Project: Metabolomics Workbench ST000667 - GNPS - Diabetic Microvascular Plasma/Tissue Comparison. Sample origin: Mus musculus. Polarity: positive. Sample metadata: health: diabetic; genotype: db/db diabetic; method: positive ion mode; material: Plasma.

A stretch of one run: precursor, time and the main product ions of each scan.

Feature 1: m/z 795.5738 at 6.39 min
	184.073;17%
	601.513;3%
	623.501;12%
	626.520;6%
	747.491;14%
	784.581;100%
	785.596;7%
	786.588;9%
	787.602;3%
	788.601;3%
	795.574;24%

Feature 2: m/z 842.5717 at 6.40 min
	184.074;12%
	784.582;100%

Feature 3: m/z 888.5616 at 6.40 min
	601.519;8%
	623.496;14%
	654.554;3%
	747.492;13%
	747.531;3%
	806.561;100%
	888.563;96%

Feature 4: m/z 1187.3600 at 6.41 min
	184.073;6%
	623.509;2%
	747.492;7%
	772.584;8%
	784.583;97%
	785.587;9%
	806.566;100%
	807.566;10%
	808.579;5%
	809.579;2%
	1187.360;31%

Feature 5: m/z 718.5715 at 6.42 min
	184.073;24%
	575.502;6%
	576.505;10%
	577.508;67%
	718.569;100%

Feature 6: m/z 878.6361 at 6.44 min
	184.073;13%
	820.583;100%
	878.638;15%

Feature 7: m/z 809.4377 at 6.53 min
	124.999;3%
	184.074;100%
	185.076;13%
	806.991;4%

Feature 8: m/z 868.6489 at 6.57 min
	184.073;11%
	810.597;100%
	868.651;16%

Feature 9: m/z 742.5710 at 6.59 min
	184.073;19%
	601.517;81%
	742.562;100%

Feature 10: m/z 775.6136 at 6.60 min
	184.072;89%
	185.075;20%
	186.077;11%
	634.542;4%
	723.490;4%
	731.491;3%
	744.598;4%
	760.579;100%
	761.584;53%
	767.566;4%
	768.587;23%
	770.108;4%
	772.582;67%
	773.584;59%

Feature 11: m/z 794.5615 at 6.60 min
	184.074;100%
	185.075;3%
	589.516;4%
	605.545;20%
	611.500;14%
	735.492;17%
	736.569;6%
	760.584;66%
	761.585;35%
	772.573;3%
	782.568;9%
	784.581;2%
	785.594;5%
	786.586;2%

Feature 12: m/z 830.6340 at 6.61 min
	184.073;13%
	647.493;3%
	760.588;2%
	771.498;2%
	772.581;100%
	830.632;17%

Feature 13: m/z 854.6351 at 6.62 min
	184.073;15%
	309.282;5%
	795.606;6%
	796.592;100%
	854.647;61%

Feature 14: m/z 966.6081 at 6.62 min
	184.074;11%
	760.591;4%
	761.607;5%
	772.584;100%
	782.556;12%
	783.554;5%
	966.615;41%

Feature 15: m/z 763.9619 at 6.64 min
	124.999;4%
	184.073;100%
	185.076;45%
	186.077;32%
	187.080;4%
	761.138;5%

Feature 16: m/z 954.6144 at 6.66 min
	184.072;10%
	760.581;100%
	954.607;25%

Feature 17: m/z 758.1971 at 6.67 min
	125.000;3%
	184.072;100%
	739.606;4%
	758.204;2%

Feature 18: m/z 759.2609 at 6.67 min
	184.073;100%
	185.074;10%

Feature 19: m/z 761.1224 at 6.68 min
	86.098;5%
	125.000;11%
	184.073;100%
	184.962;5%
	185.074;4%
	496.338;4%
	758.142;6%

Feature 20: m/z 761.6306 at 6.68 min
	86.098;4%
	125.000;9%
	184.073;100%
	184.849;3%
	184.962;7%
	185.075;38%
	496.338;3%
	497.341;4%
	505.347;2%
	578.520;3%
	759.142;18%

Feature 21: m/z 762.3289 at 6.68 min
	86.097;2%
	125.000;5%
	184.073;100%
	185.076;24%
	186.077;5%

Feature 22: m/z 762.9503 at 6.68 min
	86.098;3%
	125.000;6%
	184.073;100%
	185.076;51%
	186.078;24%
	760.142;10%

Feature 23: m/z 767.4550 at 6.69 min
	184.072;2%
	341.305;8%
	342.305;5%
	577.517;3%
	625.513;17%
	626.521;100%
	708.526;2%

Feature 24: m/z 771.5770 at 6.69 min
	184.072;75%
	185.078;8%
	577.510;3%
	599.500;12%
	723.486;14%
	760.582;100%
	761.577;3%
	761.603;3%
	762.578;7%

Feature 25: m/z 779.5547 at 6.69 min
	184.072;7%
	445.118;4%
	478.323;8%
	478.345;6%
	504.349;20%
	523.331;6%
	577.507;7%
	577.525;9%
	638.538;5%
	666.282;2%
	666.302;2%
	739.451;3%
	760.583;11%
	779.560;100%

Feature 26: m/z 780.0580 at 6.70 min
	184.072;4%
	309.279;2%
	445.277;2%
	478.328;11%
	479.333;6%
	504.344;19%
	577.519;10%
	578.526;2%
	596.532;2%
	651.431;5%
	651.940;5%
	652.434;2%
	760.583;5%
	780.058;100%

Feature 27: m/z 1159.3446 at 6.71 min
	184.073;10%
	185.076;2%
	760.585;71%
	761.584;64%
	762.589;36%
	762.627;8%
	763.580;8%
	763.608;9%
	764.589;4%
	779.587;2%
	834.591;15%
	834.623;12%
	835.592;3%
	1159.349;100%

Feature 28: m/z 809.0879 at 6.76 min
	146.982;12%
	184.073;59%
	603.530;30%
	625.519;76%
	626.516;11%
	749.511;100%
	750.517;20%
	760.575;30%
	761.586;23%
	782.566;21%
	783.576;23%
	786.601;13%
	787.597;17%
	788.606;22%

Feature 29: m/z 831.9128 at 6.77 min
	184.073;45%
	185.076;4%
	810.599;100%
	811.602;96%
	812.607;3%

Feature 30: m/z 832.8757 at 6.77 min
	146.982;5%
	184.073;31%
	185.075;5%
	341.308;3%
	627.535;10%
	649.516;100%
	773.508;98%
	786.601;5%
	787.604;5%
	808.585;5%
	810.598;30%
	811.602;64%
	812.606;54%
	813.610;21%

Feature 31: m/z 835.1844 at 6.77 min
	86.098;2%
	125.000;5%
	184.073;100%
	185.076;4%
	831.913;4%

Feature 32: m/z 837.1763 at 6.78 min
	125.000;4%
	184.073;100%
	185.076;25%
	186.078;8%
	833.930;3%
	835.604;2%

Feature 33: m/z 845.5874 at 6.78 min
	184.074;13%
	786.597;9%
	787.601;100%

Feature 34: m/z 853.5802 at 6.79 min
	184.072;15%
	185.077;3%
	506.351;21%
	711.419;12%
	787.596;26%
	787.630;19%
	795.626;29%
	853.578;100%

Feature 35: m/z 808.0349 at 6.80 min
	184.073;55%
	185.075;7%
	786.597;90%
	787.601;100%
	788.606;26%

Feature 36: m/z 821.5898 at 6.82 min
	184.073;32%
	185.077;5%
	649.512;14%
	652.535;10%
	773.504;16%
	786.585;4%
	787.604;4%
	788.593;4%
	808.581;7%
	810.597;100%
	811.600;32%
	812.605;31%
	813.603;26%
	814.609;7%

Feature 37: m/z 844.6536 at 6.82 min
	184.073;12%
	786.597;100%
	844.648;14%

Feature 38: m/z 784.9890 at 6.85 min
	184.073;100%
	185.072;9%

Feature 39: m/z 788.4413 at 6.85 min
	86.097;2%
	124.999;5%
	184.073;100%
	185.076;31%
	186.077;10%
	786.077;4%

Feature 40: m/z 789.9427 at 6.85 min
	124.999;4%
	184.073;100%
	185.076;46%
	186.078;34%
	187.080;4%
	787.070;6%

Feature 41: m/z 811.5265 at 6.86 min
	86.097;2%
	125.000;5%
	184.073;100%
	185.076;29%
	525.372;2%
	808.991;9%

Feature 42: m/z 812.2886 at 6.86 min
	124.999;4%
	184.073;100%
	185.076;18%
	186.077;2%

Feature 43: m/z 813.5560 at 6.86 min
	124.999;3%
	184.073;100%
	185.076;28%
	186.077;17%
	811.004;5%

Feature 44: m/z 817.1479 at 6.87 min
	184.072;17%
	185.076;19%
	502.323;13%
	506.359;27%
	627.581;15%
	675.439;31%
	786.569;22%
	787.590;28%
	787.622;33%
	788.601;100%
	810.592;39%
	811.589;23%
	812.636;11%
	813.607;45%

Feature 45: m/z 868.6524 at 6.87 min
	184.073;13%
	810.599;100%
	868.652;16%

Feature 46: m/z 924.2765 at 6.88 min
	221.089;5%
	281.050;12%
	297.079;6%
	341.020;6%
	355.068;35%
	371.101;34%
	429.088;26%
	445.118;14%
	503.103;5%
	810.615;4%
	889.187;4%
	889.235;9%
	890.642;5%
	924.266;100%

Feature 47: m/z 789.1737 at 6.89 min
	86.097;2%
	125.000;4%
	184.073;100%
	185.076;32%
	186.077;13%
	786.076;3%

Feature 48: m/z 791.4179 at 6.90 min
	184.072;100%
	185.076;42%
	186.077;51%
	187.079;15%
	605.536;9%
	605.556;13%
	606.553;41%
	651.532;16%
	775.598;9%
	776.597;10%
	786.592;17%
	787.604;13%
	788.606;23%
	789.607;12%

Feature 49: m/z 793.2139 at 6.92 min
	651.532;100%
	652.535;46%

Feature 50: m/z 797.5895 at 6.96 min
	146.981;1%
	184.073;11%
	592.537;2%
	608.568;1%
	614.518;5%
	625.510;2%
	628.536;3%
	737.498;1%
	738.508;7%
	749.504;2%
	786.599;15%
	787.601;1%
	789.607;1%
	797.594;100%

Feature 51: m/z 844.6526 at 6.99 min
	184.073;11%
	786.596;100%

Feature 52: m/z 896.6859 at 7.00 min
	184.071;17%
	834.578;4%
	836.585;2%
	838.623;100%

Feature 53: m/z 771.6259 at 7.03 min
	184.072;20%
	341.305;4%
	342.307;4%
	343.310;3%
	627.530;6%
	628.533;19%
	629.538;18%
	630.542;100%
	771.620;61%

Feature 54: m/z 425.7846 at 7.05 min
	81.068;3%
	86.096;2%
	166.064;3%
	345.211;100%
	425.788;15%

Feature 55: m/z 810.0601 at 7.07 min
	184.072;100%
	626.510;16%
	651.542;10%
	652.545;11%
	725.500;19%
	750.511;18%
	764.602;9%
	775.543;12%
	784.580;81%
	785.583;46%
	786.599;14%
	787.615;18%
	788.606;14%
	790.620;11%

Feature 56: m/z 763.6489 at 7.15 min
	125.000;4%
	184.073;100%
	185.076;32%
	761.146;9%

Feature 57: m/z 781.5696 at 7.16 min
	184.072;9%
	388.282;6%
	478.347;5%
	492.336;8%
	492.351;5%
	598.551;59%
	640.566;5%
	646.445;8%
	722.463;4%
	722.544;100%
	741.470;6%
	762.609;14%

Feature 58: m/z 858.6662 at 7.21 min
	184.073;15%
	800.613;100%

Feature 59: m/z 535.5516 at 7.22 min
	252.270;8%
	253.273;9%
	264.269;89%
	265.272;100%
	282.279;14%
	283.280;16%
	505.518;7%
	517.515;19%
	533.810;3%

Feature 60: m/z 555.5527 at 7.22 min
	253.269;3%
	254.272;4%
	264.268;22%
	265.271;37%
	266.275;31%
	267.278;12%
	283.283;4%
	284.285;5%
	517.525;4%
	519.517;7%
	535.517;4%
	536.525;6%
	536.548;4%
	537.532;100%

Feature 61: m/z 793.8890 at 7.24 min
	184.073;91%
	185.076;41%
	186.079;33%
	187.080;16%
	188.085;5%
	506.363;9%
	524.368;10%
	605.548;7%
	638.560;9%
	652.523;9%
	734.557;7%
	788.613;100%
	790.627;6%
	791.089;9%

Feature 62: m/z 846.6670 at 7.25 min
	184.074;11%
	788.613;100%
	846.666;13%

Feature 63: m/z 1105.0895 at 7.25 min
	264.269;12%
	265.271;3%
	282.280;3%
	516.512;7%
	517.515;7%
	534.522;100%
	535.526;98%
	552.535;45%
	553.534;38%
	788.618;9%
	789.617;8%
	810.619;2%

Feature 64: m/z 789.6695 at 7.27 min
	86.099;3%
	125.001;6%
	184.074;100%
	185.077;37%
	524.370;2%
	525.371;3%
	787.078;15%

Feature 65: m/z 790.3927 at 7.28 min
	125.000;4%
	184.074;100%
	185.077;20%
	186.077;5%
	788.080;2%

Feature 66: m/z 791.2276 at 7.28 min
	125.000;4%
	184.074;100%
	185.077;27%
	186.079;10%
	788.082;2%

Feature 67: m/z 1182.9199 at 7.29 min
	184.073;8%
	720.545;3%
	788.610;100%
	789.614;59%
	810.603;12%
	811.595;4%
	811.624;3%
	811.666;14%
	812.613;3%
	812.663;7%
	833.647;12%
	834.609;4%
	836.600;5%
	1165.763;6%

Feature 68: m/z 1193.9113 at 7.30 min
	534.521;19%
	535.527;22%
	552.529;14%
	553.536;11%
	788.613;100%
	789.604;16%
	789.625;20%
	810.595;97%
	811.602;48%
	811.659;11%
	814.637;14%
	833.633;10%
	834.658;21%
	1193.897;72%

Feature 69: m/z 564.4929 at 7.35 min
	151.076;5%
	161.099;18%
	193.120;3%
	195.054;5%
	203.110;9%
	221.116;43%
	277.179;41%
	295.184;7%
	491.432;3%
	529.443;28%
	547.435;6%
	547.468;100%
	547.487;15%
	564.499;47%

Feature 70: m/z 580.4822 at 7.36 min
	149.130;3%
	161.096;22%
	177.093;8%
	203.105;46%
	217.158;4%
	259.176;6%
	473.395;45%
	517.461;54%
	529.459;100%
	563.467;12%
	563.521;12%
	563.554;20%
	563.577;21%

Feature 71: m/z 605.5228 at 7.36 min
	59.063;7%
	138.127;2%
	217.016;23%
	264.167;4%
	279.124;1%
	411.047;36%
	524.982;6%
	545.486;10%
	545.506;25%
	605.526;100%

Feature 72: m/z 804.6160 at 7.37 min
	184.073;100%
	184.097;5%
	195.036;11%
	253.091;14%
	387.269;7%
	387.282;12%
	387.302;7%
	418.310;19%
	489.084;6%
	605.551;12%
	641.571;10%
	663.570;97%
	745.460;27%
	746.575;28%

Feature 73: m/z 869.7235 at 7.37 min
	184.074;39%
	195.033;7%
	253.089;21%
	780.517;3%
	811.610;40%
	811.666;100%
	814.626;7%
	814.662;3%
	847.567;3%

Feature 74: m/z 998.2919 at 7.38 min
	281.051;8%
	297.078;3%
	341.019;7%
	355.070;22%
	359.022;2%
	371.099;20%
	429.089;13%
	445.117;17%
	503.106;10%
	519.143;2%
	803.647;2%
	814.645;3%
	963.248;15%
	998.285;100%

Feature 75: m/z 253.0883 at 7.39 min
	59.063;37%
	88.936;5%
	114.952;4%
	116.968;81%
	134.980;8%
	152.989;3%
	195.036;100%
	253.091;13%

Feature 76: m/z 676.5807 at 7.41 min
	59.062;45%
	60.066;3%
	557.165;9%
	616.174;100%
	618.181;3%
	641.489;6%

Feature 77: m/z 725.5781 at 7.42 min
	59.063;17%
	217.011;1%
	531.423;2%
	563.460;4%
	563.504;6%
	584.541;11%
	651.210;2%
	663.483;2%
	667.223;8%
	667.244;13%
	690.503;2%
	719.806;1%
	722.952;1%
	725.585;100%

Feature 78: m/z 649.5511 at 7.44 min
	59.063;44%
	632.594;3%
	649.547;100%

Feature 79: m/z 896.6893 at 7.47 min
	184.075;11%
	195.035;2%
	533.455;2%
	811.579;3%
	836.385;5%
	836.530;5%
	836.582;3%
	836.607;4%
	836.636;3%
	838.625;100%

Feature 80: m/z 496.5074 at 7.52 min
	85.100;4%
	86.102;5%
	177.170;19%
	181.166;5%
	184.073;4%
	191.175;7%
	223.201;4%
	269.249;4%
	283.173;31%
	339.316;7%
	461.464;29%
	479.397;6%
	479.477;100%
	496.505;78%

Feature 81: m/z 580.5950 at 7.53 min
	59.064;2%
	97.103;2%
	123.114;2%
	153.171;3%
	355.106;4%
	451.350;3%
	517.449;2%
	563.459;30%
	563.534;3%
	563.575;100%
	580.589;4%

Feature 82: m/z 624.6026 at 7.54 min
	59.063;15%
	327.299;3%
	338.274;3%
	339.280;3%
	340.293;3%
	372.058;2%
	430.390;2%
	548.537;3%
	589.505;11%
	589.530;13%
	607.514;6%
	607.564;2%
	607.622;4%
	624.602;100%

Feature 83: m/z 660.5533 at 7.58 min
	135.115;3%
	269.225;4%
	287.235;6%
	289.257;3%
	311.256;5%
	335.256;3%
	337.272;32%
	339.288;87%
	361.271;20%
	363.286;11%
	389.300;3%
	625.513;39%
	643.525;55%
	660.551;100%

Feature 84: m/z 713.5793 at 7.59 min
	59.062;15%
	195.032;8%
	217.027;3%
	339.290;13%
	370.360;7%
	631.444;9%
	689.509;69%
	695.537;3%
	713.569;100%

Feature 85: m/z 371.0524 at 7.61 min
	59.064;2%
	116.969;35%
	134.977;6%
	195.035;69%
	311.004;10%
	328.999;4%
	329.014;4%
	353.037;16%
	371.051;100%

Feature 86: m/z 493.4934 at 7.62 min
	95.083;8%
	195.032;24%
	217.015;26%
	239.002;21%
	307.108;14%
	364.178;100%
	398.085;16%
	420.244;46%
	433.022;26%
	458.266;13%
	475.448;13%
	476.296;57%
	476.318;13%
	476.430;18%

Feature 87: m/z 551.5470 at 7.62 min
	59.062;52%
	523.599;3%
	533.539;5%
	534.430;5%
	534.534;9%
	551.546;100%

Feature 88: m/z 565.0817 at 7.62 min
	195.036;19%
	268.950;6%
	310.997;3%
	329.007;11%
	353.047;4%
	371.053;100%
	547.477;2%
	565.075;10%

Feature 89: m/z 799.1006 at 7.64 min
	184.071;73%
	217.020;51%
	411.044;100%
	605.078;51%
	627.579;44%
	750.572;44%
	787.633;9%
	787.648;4%
	787.662;35%
	787.690;9%
	788.655;25%
	788.685;9%
	790.628;85%
	799.099;45%

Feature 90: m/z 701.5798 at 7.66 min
	59.063;27%
	439.202;1%
	495.250;2%
	495.267;3%
	551.319;6%
	581.538;1%
	607.382;1%
	607.398;1%
	663.449;1%
	701.576;100%

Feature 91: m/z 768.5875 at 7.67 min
	131.086;2%
	512.378;3%
	579.545;2%
	627.550;38%
	627.584;27%
	686.428;32%
	727.398;10%
	766.114;2%
	768.586;100%
